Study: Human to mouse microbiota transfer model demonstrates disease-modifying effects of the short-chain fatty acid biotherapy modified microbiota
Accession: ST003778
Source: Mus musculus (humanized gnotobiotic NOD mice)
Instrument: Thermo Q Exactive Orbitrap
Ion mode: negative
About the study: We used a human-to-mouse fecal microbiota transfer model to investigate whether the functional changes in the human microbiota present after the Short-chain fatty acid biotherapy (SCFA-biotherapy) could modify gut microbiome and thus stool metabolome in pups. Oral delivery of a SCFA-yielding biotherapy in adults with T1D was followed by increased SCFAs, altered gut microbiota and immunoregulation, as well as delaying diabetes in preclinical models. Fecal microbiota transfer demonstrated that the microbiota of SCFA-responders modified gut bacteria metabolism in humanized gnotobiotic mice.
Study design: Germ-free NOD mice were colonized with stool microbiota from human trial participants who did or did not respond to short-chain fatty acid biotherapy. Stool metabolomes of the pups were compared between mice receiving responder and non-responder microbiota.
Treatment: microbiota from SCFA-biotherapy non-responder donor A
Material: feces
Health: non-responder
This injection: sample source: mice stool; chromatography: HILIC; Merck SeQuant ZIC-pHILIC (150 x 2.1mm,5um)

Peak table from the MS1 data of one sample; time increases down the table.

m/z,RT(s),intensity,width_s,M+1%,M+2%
278.0880,872,7.7e5,33,-,-
123.0613,872,5.1e5,17,-,-
228.0511,872,3.7e5,64,-,-
299.0784,872,3.3e5,43,-,-
260.0771,873,8.1e5,69,-,-
311.0558,873,6.7e5,55,-,-
238.0388,873,6.6e5,25,-,-
291.1562,873,2.9e5,20,-,-
207.1138,873,2.7e5,16,-,-
427.1828,873,2.6e5,15,-,-
121.0294,874,6.5e5,22,-,-
221.0779,874,4.2e5,34,-,-
155.0654,874,3.5e5,22,-,-
226.0832,875,4.9e5,16,-,-
293.0334,875,3.5e5,43,-,-
419.1313,876,9.1e5,20,-,-
239.0772,876,7.2e5,37,-,-
227.0230,876,6.1e5,21,-,-
210.0404,876,4.8e5,30,-,-
225.0613,876,4.0e5,23,-,-
206.0669,876,3.7e5,20,-,-
367.1044,876,3.0e5,22,-,-
502.2046,876,2.8e5,18,-,-
290.1243,877,3.1e5,18,-,-
358.1622,877,2.9e5,18,-,-
432.1506,877,2.7e5,26,-,-
164.0716,878,1.3e6,24,-,-
206.0570,878,1.1e6,36,-,-
205.0715,878,7.8e5,51,-,-
425.1676,878,6.5e5,31,-,-
368.0979,878,4.7e5,21,-,-
215.0226,878,3.5e5,17,-,-
146.0576,878,3.0e5,10,-,-
314.1356,879,1.8e6,15,-,-
285.0286,879,1.3e6,19,-,-
270.0613,879,1.3e6,25,-,-
225.0073,879,1.1e6,36,-,-
408.1505,879,5.5e5,29,-,-
392.1195,879,3.2e5,15,-,-
483.1343,879,2.7e5,11,-,-
383.1568,879,2.6e5,16,-,-
204.0511,880,2.1e6,21,11,-
329.0864,880,5.6e5,28,-,-
216.0511,881,1.3e6,35,-,-
271.1295,881,1.3e6,16,-,-
247.0461,881,5.0e5,26,-,-
416.1191,881,4.4e5,25,-,-
446.1779,881,3.9e5,19,-,-
200.0563,882,2.0e6,38,10,-
223.1088,882,1.2e6,13,-,-
187.1087,882,1.1e6,14,-,-
243.0621,882,6.9e5,25,-,-
279.0178,882,4.9e5,23,-,-
132.0665,882,4.1e5,18,-,-
317.1827,882,2.8e5,16,-,-
202.0832,883,1.9e6,17,-,-
276.0723,883,7.1e5,27,-,-
249.0974,883,4.9e5,36,-,-
227.1037,884,1.6e6,100,-,-
161.0560,884,4.6e5,15,-,-
211.0823,884,3.0e5,17,-,-
88.0402,885,1.7e6,7,-,-
299.0408,885,1.3e6,20,-,-
222.9916,885,9.6e5,18,-,-
315.1309,885,5.7e5,15,-,-
324.0742,885,2.6e5,21,-,-
173.0566,886,4.5e5,17,-,-
271.0577,886,2.6e5,16,-,-
288.0821,887,9.1e5,32,-,-
321.0719,887,6.0e5,15,-,-
349.1609,887,3.3e5,32,-,-
223.0464,887,2.7e5,41,-,-
94.9805,888,2.5e6,105,-,-
259.0822,888,7.1e5,25,-,-
312.1202,888,3.3e5,19,-,-
146.0263,889,7.7e5,14,-,-
146.0683,889,5.0e5,12,-,-
317.0871,889,3.3e5,27,-,-
325.0346,889,3.3e5,16,-,-
272.1246,889,3.3e5,32,-,-
292.1335,889,2.7e5,15,-,-
384.1151,889,2.6e5,42,-,-
153.0554,889,5.1e5,21,-,-
291.0718,889,4.4e5,34,-,-
88.0403,890,1.9e6,11,-,-
199.0611,890,1.6e6,29,9,-
222.0440,890,1.4e6,37,-,-
234.0617,890,1.1e6,25,-,-
326.1090,890,9.6e5,26,-,-
181.0140,890,6.7e5,23,-,-
346.1128,890,4.5e5,18,-,-
196.0537,890,4.1e5,23,-,-
204.0876,890,3.6e5,23,-,-
352.0703,890,3.0e5,25,-,-
208.0204,890,3.0e5,28,-,-
201.0880,890,2.7e5,32,-,-
194.0385,890,2.7e5,28,-,-
329.1828,890,2.6e5,14,-,-
335.1458,891,1.6e6,19,-,-
232.0458,891,1.1e6,16,-,-
126.0559,891,5.7e5,24,-,-
152.0595,892,2.1e6,16,-,-
415.1829,892,1.4e6,44,18,16
102.0559,892,1.3e6,18,-,-
290.0702,892,1.2e6,18,-,-
297.1453,892,8.8e5,14,-,-
315.0821,892,6.8e5,11,-,-
257.1252,892,6.4e5,17,-,-
184.0015,892,6.0e5,16,-,-
348.0904,892,5.1e5,18,-,-
270.1095,892,4.6e5,17,-,-
147.0431,892,4.4e5,19,-,-
150.0229,893,1.6e6,18,13,-
300.0848,893,4.9e5,25,-,-
305.1066,893,4.2e5,20,-,-
92.0474,893,3.5e5,14,-,-
186.0266,893,3.1e5,15,-,-
300.0471,893,2.9e5,21,-,-
319.0661,893,2.7e5,27,-,-
303.0718,894,1.5e6,29,-,-
301.0545,894,1.2e6,23,-,-
202.0032,894,7.4e5,15,-,-
219.0510,894,7.3e5,39,-,-
340.1251,894,6.3e5,58,-,-
146.0557,894,5.9e5,17,-,-
241.0024,894,5.6e5,16,-,-
209.0454,894,4.4e5,26,-,-
287.1725,894,3.9e5,16,-,-
225.1243,894,2.6e5,28,-,-
94.9804,895,2.4e6,4,-,-
286.0598,895,1.1e6,59,-,-
185.0567,895,3.8e5,19,-,-
306.0495,896,2.3e6,15,11,-
224.0674,896,6.3e5,26,-,-
389.1677,896,4.3e5,30,-,-
430.1935,896,3.7e5,32,-,-
430.2291,896,3.6e5,22,-,-
94.0296,896,3.1e5,9,-,-
334.1256,896,2.9e5,20,-,-
543.2409,896,2.7e5,23,-,-
131.0348,897,2.1e6,37,-,-
273.0614,897,1.9e6,74,-,-
246.0612,897,7.4e5,56,-,-
356.0984,897,2.7e5,33,-,-
280.1055,898,1.1e6,18,-,-
146.0337,898,6.2e5,16,-,-
327.0929,898,4.7e5,26,-,-
280.0491,898,4.4e5,17,-,-
240.0715,898,3.2e5,19,-,-
290.0878,899,9.6e5,22,-,-
451.1932,899,6.8e5,68,34,-
263.0598,899,4.5e5,16,-,-
384.0942,899,2.9e5,26,-,-
94.9804,899,2.5e6,4,-,-
355.1504,899,7.6e5,14,-,-
290.0458,899,4.8e5,24,-,-
187.0609,900,6.1e5,23,-,-
196.0614,901,1.1e6,20,-,-
391.1719,901,8.3e5,16,16,-
269.0886,901,6.6e5,32,-,-
144.0777,901,6.3e5,12,-,-
167.0436,901,5.3e5,13,-,-
240.0766,901,5.0e5,21,-,-
464.2144,901,3.5e5,19,-,-
614.1916,901,2.8e5,20,-,-
242.1509,901,2.7e5,26,-,-
271.1414,902,1.7e6,27,10,-
173.0928,902,4.8e5,16,-,-
94.0297,902,4.3e5,16,-,-
155.0349,902,3.3e5,22,-,-
119.5219,902,2.6e5,11,-,-
94.9805,903,2.5e6,6,-,-
266.0884,903,2.0e6,16,9,-
199.0247,903,1.5e6,44,12,-
325.1251,903,3.3e5,10,-,-
329.1347,903,3.2e5,14,-,-
168.0525,903,3.1e5,15,-,-
456.2496,903,3.0e5,44,-,-
188.0673,903,2.8e5,18,-,-
287.1246,903,2.8e5,21,-,-
381.1015,903,2.6e5,14,-,-
143.0349,904,1.3e6,54,-,-
269.0664,904,1.2e6,36,-,-
142.0508,904,1.2e6,26,-,-
152.0725,904,9.0e5,15,-,-
306.1194,904,8.4e5,33,-,-
314.0872,904,4.8e5,20,-,-
127.0512,904,4.2e5,12,-,-
87.0084,904,3.6e5,45,-,-
153.0169,904,3.4e5,51,-,-
260.1249,905,2.3e6,14,11,-
359.0617,905,9.2e5,22,19,-
359.1195,905,8.4e5,14,-,-
213.0404,905,7.4e5,52,-,-
149.0453,905,6.5e5,53,-,-
286.1057,905,5.4e5,26,-,-
243.0985,905,4.3e5,23,-,-
175.0247,906,1.9e6,19,9,7
229.0352,906,1.4e6,24,12,-
160.0614,906,8.5e5,41,-,-
